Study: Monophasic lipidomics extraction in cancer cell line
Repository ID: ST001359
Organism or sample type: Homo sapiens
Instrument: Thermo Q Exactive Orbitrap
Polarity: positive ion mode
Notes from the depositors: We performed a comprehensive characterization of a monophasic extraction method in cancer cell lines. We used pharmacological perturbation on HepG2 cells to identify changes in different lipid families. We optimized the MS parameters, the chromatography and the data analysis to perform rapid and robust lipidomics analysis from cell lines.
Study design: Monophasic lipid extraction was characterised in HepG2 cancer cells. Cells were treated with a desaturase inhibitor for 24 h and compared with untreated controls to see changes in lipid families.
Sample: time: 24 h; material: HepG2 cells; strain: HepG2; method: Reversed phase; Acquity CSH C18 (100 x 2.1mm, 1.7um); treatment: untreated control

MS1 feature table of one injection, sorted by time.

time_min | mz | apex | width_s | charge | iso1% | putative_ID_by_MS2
0.58 | 989.8969 | 6.5e6 | 6 | - | - |
0.58 | 953.4231 | 6.5e6 | 5 | - | - |
0.58 | 769.1057 | 6.5e6 | 5 | - | - |
0.58 | 1193.3320 | 6.4e6 | 5 | - | - |
0.58 | 975.7704 | 6.4e6 | 5 | - | - |
0.58 | 882.9770 | 6.4e6 | 5 | - | - |
0.58 | 1012.6259 | 6.3e6 | 5 | - | - |
0.58 | 914.5678 | 6.2e6 | 5 | - | - |
0.58 | 780.1120 | 6.2e6 | 5 | - | - |
0.58 | 824.0127 | 6.1e6 | 5 | - | - |
0.58 | 807.8786 | 6.1e6 | 5 | - | - |
0.58 | 658.4143 | 6.0e6 | 5 | - | - |
0.58 | 813.3846 | 6.0e6 | 5 | - | - |
0.60 | 939.5822 | 1.4e7 | 6 | - | - |
0.60 | 939.1526 | 1.3e7 | 6 | - | - |
0.60 | 1175.7223 | 9.8e6 | 5 | - | - |
0.60 | 807.5032 | 9.5e6 | 5 | - | - |
0.60 | 1157.9107 | 9.0e6 | 4 | - | - |
0.60 | 1149.3065 | 8.8e6 | 4 | - | - |
0.60 | 995.9007 | 8.5e6 | 7 | - | - |
0.60 | 1107.1805 | 8.3e6 | 6 | 3 | 188 |
0.60 | 1184.7280 | 8.2e6 | 5 | - | - |
0.60 | 1011.7907 | 8.2e6 | 5 | 3 | 168 |
0.60 | 656.4135 | 7.8e6 | 8 | - | - |
0.60 | 1046.6461 | 6.7e6 | 6 | - | - |
0.60 | 920.8574 | 6.6e6 | 4 | - | - |
0.60 | 1158.3126 | 6.5e6 | 5 | - | - |
0.60 | 720.0071 | 6.3e6 | 5 | - | - |
0.60 | 1176.1226 | 6.1e6 | 5 | - | - |
0.64 | 258.1100 | 8.2e7 | 3 | 1 | 9 |
0.71 | 280.0927 | 5.6e7 | 4 | 1 | 9 | C8H20NO6P [M+Na]+
0.71 | 296.0668 | 2.5e7 | 6 | 1 | 9 | C8H20NO6P [M+K]+
0.71 | 348.0804 | 1.3e7 | 3 | - | - |
0.71 | 330.0738 | 8.9e6 | 9 | 1 | 11 |
0.71 | 352.0558 | 8.1e6 | 6 | 1 | 9 | C15H12F2N3O3S+
0.73 | 374.0378 | 1.1e7 | 5 | 1 | 11 |
0.73 | 242.9261 | 6.9e6 | 5 | - | - |
0.92 | 435.2159 | 1.0e7 | 8 | 1 | 25 |
1.62 | 282.2793 | 7.3e6 | 9 | 1 | 20 | C18H36NO+
1.88 | 496.3405 | 4.3e7 | 8 | 1 | 28 | LPC 16:0, C24H50NO7P [M+H]+
2.02 | 522.3562 | 1.7e7 | 9 | 1 | 30 | LPC 18:1, C26H52NO7P [M+H]+
2.13 | 480.3095 | 7.8e6 | 8 | 1 | 25 | LPE 18:1, C23H46NO7P [M+H]+
2.23 | 269.0998 | 1.1e7 | 8 | 1 | 18 |
2.82 | 524.3721 | 9.7e6 | 7 | 1 | 29 | LPC 18:0, C26H54NO7P [M+H]+
2.96 | 482.3251 | 6.5e6 | 7 | 1 | 26 |
3.95 | 417.3369 | 1.2e7 | 6 | 1 | 30 | Tigogenin, C27H44O3 [M+H]+
4.38 | 401.3420 | 6.5e6 | 5 | 1 | 30 | C27H45O2+
4.53 | 367.3364 | 2.1e7 | 5 | 1 | 30 |
4.65 | 391.2846 | 9.8e7 | 5 | 1 | 27 |
4.65 | 478.3894 | 2.4e7 | 6 | 1 | 33 |
4.65 | 413.2662 | 1.9e7 | 5 | 1 | 26 |
4.65 | 492.4049 | 1.1e7 | 6 | 1 | 32 |
4.65 | 803.5435 | 7.5e6 | 4 | 1 | 54 |
5.40 | 338.3421 | 7.1e6 | 5 | 1 | 24 |
5.52 | 1006.6627 | 1.6e7 | 4 | 1 | 66 |
5.78 | 934.6418 | 1.0e7 | 3 | 1 | 63 |
6.32 | 1169.7176 | 9.7e6 | 4 | 1 | 65 |
6.32 | 778.5387 | 8.0e6 | 4 | 1 | 49 | PC 36:6, C44H76NO8P [M+H]+
6.40 | 279.1592 | 1.4e7 | 357 | - | - | C16H23O4+
6.43 | 838.5598 | 7.7e6 | 6 | 1 | 51 | C46H81NO10P+
6.49 | 675.5438 | 1.7e8 | 5 | 1 | 42 | C37H75N2O6P [M+H]+
6.55 | 736.4908 | 6.1e6 | 4 | 1 | 45 | PE 36:6, C41H70NO8P [M+H]+
6.59 | 728.5220 | 1.4e7 | 5 | 1 | 44 |
6.59 | 778.5375 | 1.3e7 | 5 | 1 | 50 |
6.62 | 678.5070 | 1.8e8 | 5 | 1 | 41 | C36H72NO8P [M+H]+
6.66 | 701.5588 | 1.0e8 | 5 | 1 | 45 | C39H78N2O6P+
6.67 | 900.5592 | 1.6e7 | 4 | 1 | 53 | PI 38:6, C47H79O13P [M+NH4]+
6.67 | 905.5143 | 6.8e6 | 4 | 1 | 52 | C47H79NaO13P+
6.72 | 804.5528 | 4.9e7 | 6 | 1 | 50 | C46H79NO8P+
6.72 | 754.5370 | 4.1e7 | 5 | 1 | 48 |
6.72 | 942.5807 | 6.3e6 | 5 | 1 | 52 |
6.72 | 854.5682 | 7.1e6 | 5 | 1 | 55 |
6.76 | 704.5222 | 5.1e8 | 5 | 1 | 43 | C38H74NO8P [M+H]+
6.76 | 926.5742 | 1.3e7 | 6 | 1 | 55 | PI 40:7, C49H81O13P [M+NH4]+
6.76 | 876.5584 | 1.1e7 | 5 | 1 | 49 |
6.76 | 726.5024 | 8.1e6 | 5 | 1 | 39 | C38H74NNaO8P+
6.82 | 808.5113 | 3.5e7 | 5 | 1 | 51 | PS 38:6, C44H74NO10P [M+H]+
6.82 | 736.4900 | 1.3e7 | 5 | 1 | 45 | PE 36:6, C41H70NO8P [M+H]+
6.88 | 677.5591 | 4.2e7 | 5 | 1 | 43 |
6.90 | 730.5375 | 8.8e8 | 6 | 1 | 45 | C40H77NO8P+
6.90 | 728.5224 | 2.0e7 | 6 | 1 | 44 | C40H75NO8P+
6.90 | 752.5180 | 1.0e7 | 6 | 1 | 50 | C40H76NO8P [M+Na]+
6.91 | 834.5269 | 6.2e7 | 6 | 1 | 54 |
6.91 | 876.5585 | 3.2e7 | 5 | 1 | 52 |
6.91 | 852.5581 | 8.8e6 | 8 | 1 | 45 | C43H79O13P [M+NH4]+
6.91 | 599.5030 | 7.4e6 | 5 | 1 | 40 |
6.91 | 859.5319 | 6.6e6 | 5 | 1 | 46 |
6.95 | 692.5228 | 2.3e7 | 5 | 1 | 41 |
6.96 | 762.5058 | 6.4e7 | 5 | 1 | 48 | PE 38:7, C43H72NO8P [M+H]+
6.96 | 830.5686 | 2.5e7 | 6 | 1 | 54 |
6.96 | 712.4913 | 1.0e7 | 5 | 1 | 48 |
6.97 | 780.5526 | 1.0e8 | 5 | 1 | 52 |
7.01 | 902.5745 | 6.7e7 | 6 | 1 | 51 | PI 38:5, C47H81O13P [M+NH4]+
7.01 | 806.5682 | 2.2e7 | 6 | 1 | 50 | PC 38:6, C46H80NO8P [M+H]+
7.01 | 907.5295 | 1.3e7 | 6 | 1 | 55 | C47H81O13P [M+Na]+
7.01 | 885.5478 | 1.1e7 | 6 | 1 | 56 | C47H81O13P [M+H]+
7.02 | 625.5189 | 1.6e7 | 6 | 1 | 47 |
7.03 | 689.5593 | 2.2e8 | 5 | 1 | 43 |
7.05 | 784.5114 | 3.5e7 | 6 | 1 | 45 | PS 36:4, C42H74NO10P [M+H]+
7.05 | 856.5836 | 6.7e6 | 13 | 1 | 59 | PC 42:9, C50H82NO8P [M+H]+
7.08 | 742.5369 | 9.3e6 | 6 | 1 | 46 | C41H76NO8P [M+H]+
7.08 | 792.5523 | 8.7e6 | 5 | 1 | 48 |
7.10 | 712.4917 | 8.0e6 | 5 | 1 | 44 |
7.11 | 385.3462 | 1.0e7 | 5 | 1 | 32 |
7.13 | 692.5226 | 1.2e8 | 5 | 1 | 42 | C37H74NO8P [M+H]+
7.13 | 734.4960 | 2.8e7 | 15 | 1 | 43 | PS 32:1, C38H72NO10P [M+H]+
7.16 | 756.5532 | 3.3e8 | 7 | 1 | 48 |
7.16 | 810.5269 | 4.2e7 | 6 | 1 | 50 | PS 38:5, C44H76NO10P [M+H]+
7.16 | 688.4915 | 3.2e7 | 6 | 1 | 40 |
7.19 | 780.5527 | 2.1e8 | 5 | 1 | 50 |
7.21 | 768.5529 | 2.4e7 | 5 | 1 | 48 |
7.21 | 818.5681 | 1.1e7 | 5 | 1 | 54 | C47H80NO8P [M+H]+
7.21 | 788.5210 | 1.1e7 | 5 | 1 | 49 |
7.22 | 738.5065 | 6.3e7 | 5 | 1 | 47 | PE 36:5, C41H72NO8P [M+H]+
7.23 | 890.5744 | 8.1e6 | 5 | 1 | 51 | PI 37:4, C46H81O13P [M+NH4]+
7.24 | 760.5127 | 1.9e7 | 9 | 1 | 48 | PS 34:2, C40H74NO10P [M+H]+
7.24 | 719.5694 | 1.4e7 | 5 | 1 | 54 | C39H79N2O7P [M+H]+
7.27 | 718.5388 | 2.3e8 | 6 | 1 | 44 |
7.28 | 806.5685 | 8.9e7 | 9 | 1 | 52 |
7.29 | 878.5747 | 1.5e7 | 10 | 1 | 54 | PI 36:3, C45H81O13P [M+NH4]+
7.39 | 878.6190 | 1.2e7 | 4 | 1 | 53 |
7.42 | 703.5753 | 9.7e7 | 5 | 1 | 44 |
7.42 | 856.5840 | 1.7e7 | 5 | 1 | 53 | PC 42:9, C50H82NO8P [M+H]+
7.42 | 691.5752 | 1.4e7 | 5 | 1 | 47 | C38H79N2O6P [M+H]+
7.44 | 738.5069 | 5.5e7 | 5 | 1 | 46 | PE 36:5, C41H72NO8P [M+H]+
7.46 | 776.5215 | 7.4e6 | 6 | 1 | 50 | C44H75NO8P+
7.47 | 726.5075 | 6.2e6 | 6 | 1 | 47 | PE 35:4, C40H72NO8P [M+H]+
7.49 | 904.5904 | 3.4e7 | 8 | 1 | 51 | PI 38:4, C47H83O13P [M+NH4]+
7.49 | 792.5739 | 1.9e7 | 8 | 1 | 48 | C42H83NO10P+
7.49 | 627.5346 | 6.2e6 | 9 | 1 | 47 |
7.49 | 775.5474 | 6.2e6 | 8 | 1 | 38 |
7.49 | 339.2891 | 6.1e6 | 9 | 1 | 26 | C21H39O3+
7.50 | 730.5381 | 1.9e8 | 6 | 1 | 46 | C40H77NO8P+
7.50 | 706.5382 | 2.9e7 | 5 | 1 | 42 | C38H77NO8P+
7.50 | 786.5288 | 2.3e7 | 7 | 1 | 49 | PS 36:3, C42H76NO10P [M+H]+
7.50 | 858.5982 | 6.2e6 | 9 | 1 | 51 | C50H84NO8P [M+H]+
7.52 | 744.5532 | 2.2e8 | 5 | 1 | 46 |
7.52 | 764.5215 | 2.1e8 | 5 | 1 | 49 | PE 38:6, C43H74NO8P [M+H]+
7.52 | 714.5057 | 2.8e7 | 5 | 1 | 41 | C39H73NO8P+
7.52 | 794.5683 | 2.4e7 | 8 | 1 | 45 | C45H81NO8P+
7.52 | 768.5545 | 7.4e6 | 4 | 1 | 44 | C43H78NO8P [M+H]+
7.52 | 836.5415 | 6.4e6 | 5 | - | - |
7.56 | 703.5750 | 2.9e9 | 7 | 1 | 44 |
7.56 | 369.3512 | 1.3e7 | 10 | 1 | 32 | C27H45+
7.57 | 806.5685 | 8.0e8 | 6 | 1 | 53 |
7.57 | 725.5552 | 1.3e7 | 6 | 1 | 41 |
7.60 | 756.5529 | 5.0e8 | 7 | 1 | 47 |
7.62 | 878.5744 | 1.3e8 | 5 | 1 | 49 | PI 36:3, C45H81O13P [M+NH4]+
7.62 | 928.5903 | 5.6e7 | 5 | 1 | 53 | PI 40:6, C49H83O13P [M+NH4]+
7.62 | 601.5187 | 2.8e7 | 6 | 1 | 46 |
7.62 | 861.5479 | 2.7e7 | 5 | 1 | 50 | C45H81O13P [M+H]+
7.62 | 911.5634 | 6.9e6 | 5 | 1 | 58 |
7.64 | 770.5682 | 3.9e7 | 11 | 1 | 48 |
7.64 | 862.6241 | 3.8e7 | 4 | 1 | 53 |
7.64 | 718.5362 | 2.3e7 | 6 | 1 | 41 |
7.64 | 651.5334 | 9.5e6 | 5 | 1 | 43 |
7.65 | 706.5381 | 3.2e9 | 6 | 1 | 42 | C38H77NO8P+
7.65 | 728.5190 | 1.9e7 | 6 | 1 | 40 | C38H76NNaO8P+
7.65 | 702.5094 | 7.4e6 | 6 | - | - |
7.69 | 782.5687 | 4.7e8 | 6 | 1 | 50 |
7.69 | 832.5843 | 3.2e8 | 7 | 1 | 54 | C48H82NO8P [M+H]+
7.69 | 904.5904 | 2.2e8 | 6 | 1 | 52 | PI 38:4, C47H83O13P [M+NH4]+
7.69 | 627.5346 | 4.1e7 | 7 | 1 | 44 | C41H72O5 [M+H-H2O]+
7.69 | 887.5638 | 3.7e7 | 6 | 1 | 50 | C47H83O13P [M+H]+
7.70 | 752.5211 | 1.1e7 | 6 | 1 | 47 | C42H75NO8P+
7.70 | 776.5802 | 1.0e7 | 5 | 1 | 44 |
7.70 | 909.5451 | 9.4e6 | 5 | 1 | 61 |
7.72 | 716.5684 | 7.8e6 | 6 | 1 | 50 | HexCer 34:1;O3, C40H77NO9 [M+H]+
7.73 | 729.5910 | 6.9e7 | 5 | 1 | 43 |
7.73 | 854.5737 | 2.1e7 | 7 | 1 | 49 | PI 34:1, C43H81O13P [M+NH4]+
7.73 | 577.5196 | 1.1e7 | 6 | 1 | 38 | C37H69O4+
7.73 | 858.5971 | 6.9e6 | 6 | 1 | 63 | C50H85NO8P+
7.75 | 754.5337 | 1.9e7 | 8 | 1 | 52 |
7.77 | 836.5429 | 3.2e8 | 5 | 1 | 53 | PS 40:6, C46H78NO10P [M+H]+
7.77 | 786.5271 | 3.0e7 | 6 | 1 | 41 | PS 36:3, C42H76NO10P [M+H]+
7.77 | 732.0477 | 6.5e6 | 6 | 1 | 55 |
7.79 | 732.5542 | 6.7e9 | 6 | 1 | 45 |
7.79 | 733.0783 | 8.8e6 | 9 | 1 | 46 |
7.80 | 862.5595 | 7.5e6 | 6 | - | - |
7.82 | 863.5618 | 1.1e7 | 8 | 1 | 37 |
7.84 | 782.5679 | 6.8e8 | 5 | 1 | 49 |
7.84 | 764.5211 | 4.8e8 | 4 | 1 | 48 | PE 38:6, C43H74NO8P [M+H]+
7.84 | 880.5902 | 2.9e7 | 11 | 1 | 53 | PI 36:2, C45H83O13P [M+NH4]+
7.85 | 714.5077 | 5.5e7 | 5 | 1 | 43 | PE 34:3, C39H72NO8P [M+H]+
7.85 | 813.5469 | 6.6e6 | 6 | - | - |
7.87 | 904.5903 | 1.8e8 | 5 | 1 | 54 |
7.87 | 627.5347 | 4.1e7 | 5 | 1 | 42 |
7.87 | 887.5635 | 3.2e7 | 5 | 1 | 51 |
7.87 | 762.5798 | 1.1e7 | 6 | 1 | 17 |
7.87 | 758.6259 | 9.7e6 | 19 | - | - |
7.91 | 717.5916 | 3.0e7 | 6 | 1 | 47 | C40H81N2O6P [M+H]+
7.91 | 930.6053 | 1.2e7 | 5 | 1 | 44 | PI 40:5, C49H85O13P [M+NH4]+
7.91 | 820.5833 | 8.5e6 | 7 | 1 | 71 |
7.92 | 790.5371 | 5.7e8 | 6 | 1 | 50 | PE 40:7, C45H76NO8P [M+H]+
7.92 | 808.5840 | 3.2e8 | 7 | 1 | 50 |
7.92 | 664.4911 | 8.5e6 | 6 | 1 | 39 | PE 30:0, C35H70NO8P [M+H]+
7.92 | 918.6049 | 6.2e6 | 7 | 1 | 53 | PI 39:4, C48H85O13P [M+NH4]+
7.96 | 705.5912 | 3.1e8 | 6 | 1 | 45 | C39H82N2O6P+
7.96 | 720.5548 | 2.1e8 | 5 | 1 | 44 | C39H79NO8P+
7.96 | 740.5219 | 1.5e8 | 5 | 1 | 46 | PE 36:4, C41H74NO8P [M+H]+
